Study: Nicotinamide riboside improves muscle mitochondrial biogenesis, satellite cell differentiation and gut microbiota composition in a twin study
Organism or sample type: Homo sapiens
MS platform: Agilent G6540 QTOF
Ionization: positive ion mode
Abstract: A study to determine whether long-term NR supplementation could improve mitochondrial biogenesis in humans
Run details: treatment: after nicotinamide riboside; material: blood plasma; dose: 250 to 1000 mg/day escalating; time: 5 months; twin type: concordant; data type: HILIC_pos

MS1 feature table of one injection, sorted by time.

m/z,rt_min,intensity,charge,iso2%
211.087,8.23,3.7e2,-,-
193.973,8.24,8.6e2,-,-
152.947,8.24,6.4e2,-,-
380.337,8.24,6.4e2,-,-
322.286,8.24,4.9e2,-,-
279.157,8.24,3.9e2,-,-
157.133,8.25,4.0e2,-,-
311.314,8.27,4.2e2,-,-
350.894,8.28,5.3e2,-,-
358.368,8.28,4.8e2,-,-
145.076,8.28,4.2e2,-,-
318.877,8.28,4.2e2,-,-
425.366,8.28,4.1e2,-,-
211.001,8.28,3.9e2,-,-
266.222,8.28,3.8e2,-,-
218.981,8.29,1.0e3,-,-
168.016,8.30,7.9e2,-,-
439.384,8.30,6.6e2,-,-
227.176,8.30,4.9e2,-,-
377.323,8.30,4.4e2,-,-
273.252,8.30,4.3e2,-,-
245.915,8.30,3.8e2,-,-
195.186,8.31,5.3e2,-,-
279.162,8.32,4.7e2,-,-
316.322,8.33,4.8e2,-,-
226.159,8.34,8.5e2,-,-
325.204,8.34,6.0e2,-,-
658.511,8.34,5.8e2,-,-
157.170,8.34,4.6e2,-,-
359.901,8.34,4.3e2,-,-
237.230,8.35,5.8e2,-,-
239.081,8.35,5.5e2,-,-
229.199,8.35,4.0e2,-,-
151.035,8.36,3.7e2,-,-
145.985,8.37,7.1e2,-,-
123.055,8.37,4.7e2,-,-
136.930,8.37,3.8e2,-,-
282.280,8.37,3.7e2,-,-
104.071,8.38,8.6e2,-,-
708.512,8.38,6.3e2,-,-
308.295,8.38,4.7e2,-,-
227.169,8.39,5.1e2,-,-
378.981,8.40,1.2e3,-,-
279.159,8.40,6.0e2,-,-
395.355,8.40,5.4e2,-,-
476.954,8.41,5.8e2,-,-
428.343,8.42,5.1e2,-,-
364.339,8.42,5.0e2,-,-
125.107,8.43,1.8e3,-,-
150.111,8.43,4.2e2,-,-
708.502,8.43,4.1e2,-,-
322.282,8.43,3.8e2,-,-
369.380,8.44,4.9e2,-,-
244.190,8.45,6.2e2,-,-
483.408,8.45,5.7e2,-,-
323.931,8.45,3.8e2,-,-
275.932,8.45,3.7e2,-,-
439.383,8.47,5.5e2,-,-
137.071,8.47,4.2e2,-,-
565.566,8.47,3.9e2,-,-
251.152,8.47,3.8e2,-,-
199.134,8.48,4.5e2,-,-
227.177,8.49,6.6e2,-,-
614.486,8.50,4.4e2,-,-
272.233,8.50,4.2e2,-,-
709.513,8.50,4.1e2,-,-
177.957,8.51,7.5e2,-,-
237.233,8.52,5.8e2,-,-
203.063,8.53,6.0e2,-,-
145.076,8.53,5.0e2,-,-
325.200,8.54,4.5e2,-,-
162.126,8.54,3.9e2,-,-
336.324,8.55,6.4e2,-,-
282.905,8.55,6.4e2,-,-
229.197,8.56,5.1e2,-,-
103.050,8.56,4.2e2,-,-
311.314,8.56,4.1e2,-,-
123.085,8.57,7.7e2,-,-
435.321,8.57,7.1e2,-,-
239.082,8.58,4.7e2,-,-
225.132,8.59,6.1e2,-,-
112.039,8.61,6.7e2,-,-
90.935,8.61,5.9e2,-,-
384.346,8.62,8.6e2,-,-
437.346,8.62,7.2e2,-,-
322.285,8.63,6.0e2,-,-
211.002,8.63,5.2e2,-,-
172.956,8.65,4.4e2,-,-
565.564,8.65,3.9e2,-,-
168.122,8.66,1.3e3,-,-
227.171,8.66,5.3e2,-,-
316.322,8.66,4.3e2,-,-
385.348,8.66,4.1e2,-,-
139.048,8.67,6.1e2,-,-
129.102,8.68,5.7e2,-,-
145.985,8.68,5.2e2,-,-
211.088,8.68,4.4e2,-,-
336.319,8.69,5.0e2,-,-
177.958,8.69,4.7e2,-,-
538.538,8.70,4.0e2,-,-
222.112,8.71,1.0e3,-,-
123.055,8.71,6.0e2,-,-
226.181,8.71,4.9e2,-,-
226.159,8.72,6.0e2,-,-
112.040,8.72,5.2e2,-,-
266.224,8.72,4.8e2,-,-
208.169,8.72,4.7e2,-,-
148.112,8.72,4.4e2,-,-
408.368,8.73,7.9e2,1,-
255.946,8.74,6.4e2,-,-
708.514,8.74,5.0e2,1,-
227.177,8.75,5.8e2,-,-
279.159,8.75,5.4e2,-,-
439.381,8.75,5.0e2,-,-
234.956,8.75,4.3e2,-,-
105.954,8.76,1.2e3,-,-
143.117,8.76,7.9e2,-,-
364.340,8.76,6.0e2,-,-
124.087,8.77,1.0e3,-,-
151.035,8.77,4.0e2,-,-
284.295,8.78,6.0e2,-,-
177.957,8.78,5.9e2,-,-
136.931,8.79,4.6e2,-,-
413.268,8.80,5.7e2,-,-
325.202,8.80,3.7e2,-,-
600.469,8.81,4.8e2,-,-
211.002,8.81,4.6e2,-,-
277.197,8.81,4.5e2,-,-
223.117,8.81,4.2e2,-,-
312.324,8.81,4.0e2,-,-
104.070,8.82,8.9e2,-,-
340.350,8.82,5.5e2,-,-
483.411,8.84,5.8e2,-,-
203.064,8.84,4.7e2,-,-
322.285,8.85,3.9e2,-,-
193.930,8.85,3.7e2,-,-
212.144,8.86,6.9e2,-,-
496.422,8.86,6.9e2,-,-
276.196,8.87,9.8e2,-,-
227.172,8.87,4.9e2,-,-
218.983,8.88,8.8e2,-,-
226.181,8.88,6.1e2,-,-
227.174,8.90,7.1e2,-,-
243.287,8.92,5.6e2,-,-
223.217,8.92,4.2e2,-,-
148.112,8.92,3.9e2,-,-
172.957,8.94,4.8e2,-,-
419.315,8.94,4.2e2,-,-
384.403,8.95,7.2e2,-,-
239.082,8.95,5.4e2,-,-
147.055,8.95,4.5e2,-,-
185.126,8.96,5.5e2,-,-
161.071,8.96,4.7e2,-,-
658.508,8.96,3.9e2,-,-
111.055,8.97,5.1e2,-,-
395.356,8.97,4.2e2,-,-
279.159,8.97,4.2e2,-,-
226.160,8.98,4.9e2,-,-
90.935,8.98,3.9e2,-,-
139.123,8.99,1.0e3,-,-
614.484,9.00,6.0e2,-,-
279.162,9.00,5.3e2,-,-
162.126,9.00,4.1e2,-,-
211.002,9.01,5.2e2,-,-
308.290,9.01,4.6e2,-,-
413.264,9.02,4.9e2,-,-
137.070,9.02,4.4e2,-,-
556.442,9.03,5.2e2,-,-
275.932,9.03,4.1e2,-,-
139.050,9.03,3.9e2,-,-
182.138,9.03,3.7e2,-,-
709.514,9.04,3.9e2,-,-
242.221,9.05,3.8e2,-,-
565.566,9.06,4.0e2,-,-
271.918,9.06,3.9e2,-,-
178.122,9.06,3.7e2,-,-
350.328,9.07,6.9e2,-,-
145.076,9.07,5.7e2,-,-
322.286,9.07,5.4e2,-,-
369.382,9.07,4.9e2,-,-
540.445,9.08,5.0e2,-,-
226.181,9.09,5.2e2,-,-
171.149,9.09,3.8e2,-,-
428.337,9.10,6.3e2,-,-
364.343,9.10,4.9e2,-,-
325.201,9.11,4.9e2,-,-
234.999,9.12,7.2e2,-,-
199.131,9.12,6.2e2,-,-
195.185,9.12,5.8e2,-,-
243.287,9.12,5.4e2,-,-
166.121,9.12,4.0e2,-,-
336.324,9.13,6.7e2,-,-
150.114,9.13,4.7e2,-,-
157.133,9.13,3.7e2,-,-
340.352,9.14,5.1e2,-,-
395.168,9.14,4.1e2,-,-
172.956,9.16,5.0e2,-,-
273.255,9.17,6.8e2,-,-
512.419,9.17,6.3e2,-,-
136.931,9.17,4.5e2,-,-
229.198,9.17,4.5e2,-,-
419.317,9.17,4.2e2,-,-
157.170,9.19,4.2e2,-,-
193.975,9.19,4.1e2,-,-
584.473,9.19,4.1e2,-,-
244.191,9.20,1.1e3,-,-
284.293,9.20,8.1e2,-,-
234.956,9.20,3.7e2,-,-
124.039,9.20,3.7e2,-,-
364.338,9.21,4.6e2,-,-
226.178,9.22,4.6e2,-,-
468.390,9.23,7.3e2,-,-
199.130,9.23,5.8e2,-,-
123.055,9.23,4.3e2,-,-
166.122,9.23,3.9e2,-,-
570.455,9.24,7.1e2,-,-
193.973,9.25,4.5e2,-,-
255.945,9.25,4.4e2,-,-
336.323,9.27,5.4e2,-,-
538.537,9.27,4.8e2,-,-
235.091,9.27,4.7e2,-,-
316.320,9.27,4.1e2,-,-
226.160,9.28,6.4e2,-,-
103.050,9.29,7.2e2,-,-
135.055,9.29,5.7e2,-,-
112.039,9.29,5.4e2,-,-
614.481,9.29,4.9e2,-,-
193.976,9.31,4.0e2,-,-
279.160,9.32,5.7e2,-,-
84.960,9.32,4.3e2,-,-
452.394,9.33,7.0e2,-,-
203.065,9.33,6.7e2,-,-
708.511,9.33,5.1e2,-,-
556.442,9.34,4.9e2,-,-
239.081,9.34,4.0e2,-,-
340.350,9.34,3.7e2,-,-
165.111,9.35,5.2e2,-,-
540.443,9.35,4.7e2,-,-
275.935,9.35,3.9e2,-,-
130.159,9.36,1.8e3,-,-
395.357,9.36,4.6e2,-,-
133.076,9.36,3.9e2,-,-
424.362,9.37,6.5e2,-,-
237.231,9.37,3.7e2,-,-
255.944,9.38,4.1e2,-,-
145.985,9.40,4.9e2,-,-
125.071,9.41,3.7e2,-,-
512.416,9.42,6.3e2,-,-
112.040,9.42,5.4e2,-,-
177.957,9.42,4.6e2,-,-
380.332,9.43,4.9e2,-,-
439.382,9.43,4.6e2,-,-
707.489,9.43,4.5e2,-,-
237.233,9.44,6.4e2,-,-
139.050,9.44,5.0e2,-,-
483.407,9.44,4.8e2,-,-
336.325,9.45,6.5e2,-,-
103.050,9.46,4.1e2,-,-
658.508,9.46,3.7e2,-,-
708.503,9.47,3.9e2,-,-
675.674,9.48,5.3e2,-,-
266.224,9.48,4.5e2,-,-
229.197,9.48,4.2e2,-,-
166.123,9.48,3.7e2,-,-
226.179,9.49,7.9e2,-,-
600.468,9.49,4.2e2,-,-
395.167,9.49,3.8e2,-,-
372.347,9.50,4.8e2,-,-
225.131,9.51,8.3e2,-,-
708.516,9.51,5.7e2,-,-
413.267,9.52,4.7e2,-,-
208.133,9.53,7.6e2,-,-
322.286,9.53,5.5e2,-,-
84.959,9.54,4.6e2,-,-
393.290,9.54,4.4e2,-,-
203.066,9.54,4.4e2,-,-
275.934,9.54,3.7e2,-,-
123.085,9.55,7.6e2,-,-
310.312,9.55,5.7e2,-,-
243.289,9.55,5.0e2,-,-
679.512,9.55,3.8e2,-,-
112.039,9.56,5.2e2,-,-
214.253,9.57,4.5e2,-,-
226.158,9.57,4.4e2,-,-
141.958,9.60,1.2e3,-,-
438.379,9.60,1.0e3,-,-
316.319,9.60,5.5e2,-,-
428.338,9.61,6.2e2,-,-
312.363,9.64,6.1e2,-,-
336.323,9.65,7.4e2,-,-
675.676,9.66,4.0e2,-,-
212.146,9.67,6.3e2,-,-
199.131,9.68,8.6e2,-,-
129.102,9.68,7.0e2,-,-
109.076,9.69,1.3e3,-,-
119.089,9.69,1.3e3,-,-
325.203,9.69,5.0e2,-,-
272.231,9.69,4.8e2,-,-
291.907,9.69,4.6e2,-,-
537.536,9.71,8.9e2,-,-
408.369,9.71,5.9e2,-,-
570.455,9.72,6.5e2,-,-
229.199,9.72,4.4e2,-,-
124.039,9.73,5.1e2,-,-
380.336,9.74,5.3e2,-,-
193.930,9.74,3.9e2,-,-
193.141,9.75,7.8e2,-,-
165.112,9.75,6.3e2,-,-
284.296,9.75,4.2e2,-,-
172.956,9.77,8.2e2,-,-
393.291,9.78,5.2e2,-,-
147.054,9.78,4.6e2,-,-
243.286,9.79,4.2e2,-,-
350.329,9.80,5.2e2,-,-
90.935,9.80,4.1e2,-,-
310.309,9.81,8.6e2,-,-
708.510,9.81,6.3e2,-,-
340.351,9.81,6.1e2,-,-
708.503,9.82,5.2e2,-,-
239.080,9.82,4.4e2,-,-
133.076,9.83,4.0e2,-,-
394.165,9.84,1.2e3,-,-
150.112,9.84,7.6e2,-,-
424.363,9.84,6.1e2,-,-
289.291,9.84,3.7e2,-,-
123.055,9.85,5.9e2,-,-
199.143,9.85,5.2e2,-,-
145.985,9.86,4.7e2,-,-
556.446,9.86,4.4e2,-,-
223.154,9.86,4.2e2,-,-
570.458,9.89,5.8e2,-,-
209.139,9.89,4.6e2,-,-
223.116,9.89,4.5e2,-,-
139.049,9.89,4.0e2,-,-
196.124,9.89,3.9e2,-,-
468.392,9.90,4.7e2,-,-
111.055,9.91,6.2e2,-,-
222.112,9.92,1.1e3,-,-
394.355,9.92,7.4e2,-,-
193.930,9.92,4.7e2,-,-
439.384,9.92,4.2e2,-,-
235.094,9.92,4.0e2,-,-
124.038,9.92,4.0e2,-,-
239.082,9.93,6.6e2,-,-
350.325,9.94,5.5e2,-,-
295.212,9.95,7.1e2,-,-
226.159,9.95,6.2e2,-,-
279.159,9.96,6.5e2,-,-
229.199,9.97,6.8e2,-,-
225.131,9.98,6.1e2,-,-
312.363,9.98,5.8e2,-,-
196.151,9.98,3.7e2,-,-
223.156,9.99,6.7e2,-,-
358.368,9.99,5.0e2,-,-
468.385,10.00,3.9e2,-,-
284.295,10.00,3.8e2,-,-
272.234,10.00,3.8e2,-,-
136.112,10.01,7.9e2,-,-
203.065,10.01,4.6e2,-,-
146.080,10.01,4.6e2,-,-
227.155,10.01,4.4e2,-,-
384.403,10.02,8.4e2,-,-
181.171,10.02,3.8e2,-,-
123.085,10.05,8.7e2,-,-
157.133,10.05,4.3e2,-,-
227.173,10.06,6.7e2,-,-
279.162,10.07,6.4e2,-,-
150.111,10.10,4.6e2,-,-
124.039,10.11,4.5e2,-,-
369.381,10.11,3.8e2,-,-
565.566,10.11,3.8e2,-,-
256.175,10.12,6.4e2,-,-
111.055,10.12,6.2e2,-,-
309.224,10.12,5.6e2,-,-
413.263,10.12,4.8e2,-,-
322.287,10.12,4.3e2,-,-
171.148,10.12,4.3e2,-,-
358.366,10.12,4.1e2,-,-
141.102,10.12,3.9e2,-,-
196.154,10.12,3.9e2,-,-
209.138,10.13,7.8e2,-,-
266.223,10.13,3.9e2,-,-
380.337,10.13,3.7e2,-,-
112.039,10.14,5.7e2,-,-
512.415,10.15,4.2e2,-,-
166.122,10.15,3.9e2,-,-
149.024,10.17,1.4e3,-,-
203.063,10.17,5.4e2,-,-
103.050,10.18,5.2e2,-,-
179.128,10.18,5.1e2,-,-
556.443,10.19,4.9e2,-,-
378.322,10.19,3.9e2,-,-
196.125,10.20,8.2e2,-,-
150.113,10.20,7.4e2,-,-
237.233,10.20,5.5e2,-,-
139.050,10.21,4.0e2,-,-
90.935,10.21,3.7e2,-,-
422.330,10.22,3.7e2,-,-
109.076,10.23,1.3e3,-,-
408.362,10.23,6.2e2,-,-
